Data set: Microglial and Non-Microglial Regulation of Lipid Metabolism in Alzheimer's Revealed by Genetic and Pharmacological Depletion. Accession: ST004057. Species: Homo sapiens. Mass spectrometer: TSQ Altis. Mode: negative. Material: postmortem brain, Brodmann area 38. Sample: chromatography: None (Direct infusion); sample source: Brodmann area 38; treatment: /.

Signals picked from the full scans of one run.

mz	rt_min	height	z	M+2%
692.6	0.24	7.8e4	-	-
926.7	0.24	7.7e4	-	-
981.1	0.24	7.6e4	1	-
653.3	0.24	7.1e4	-	-
636.7	0.24	7.1e4	-	-
991.5	0.24	7.0e4	1	-
953.9	0.24	6.9e4	-	-
969.0	0.24	6.7e4	-	-
990.5	0.24	6.7e4	-	-
905.4	0.24	6.7e4	-	-
941.7	0.24	6.6e4	1	-
936.6	0.24	6.3e4	-	-
958.3	0.24	6.2e4	1	-
977.2	0.24	5.6e4	-	-
973.4	0.24	4.2e4	-	-
805.6	0.25	9.5e5	-	-
759.6	0.25	3.4e5	-	-
709.5	0.25	2.3e5	-	-
715.6	0.25	1.6e5	-	-
649.0	0.25	1.5e5	-	-
650.5	0.25	1.3e5	-	-
712.5	0.25	1.3e5	-	-
773.3	0.25	1.3e5	-	-
855.3	0.25	1.2e5	-	-
757.6	0.25	1.2e5	-	-
771.6	0.25	1.1e5	-	-
671.3	0.25	1.1e5	-	-
706.3	0.25	1.1e5	-	-
675.1	0.25	1.1e5	-	-
713.6	0.25	1.1e5	-	-
638.8	0.25	1.1e5	-	-
854.6	0.25	1.0e5	-	-
764.0	0.25	1.0e5	-	-
612.3	0.25	1.0e5	-	-
656.8	0.25	1.0e5	-	-
680.5	0.25	1.0e5	-	-
645.8	0.25	1.0e5	-	-
651.4	0.25	9.9e4	-	-
663.8	0.25	9.8e4	-	-
632.7	0.25	9.7e4	-	-
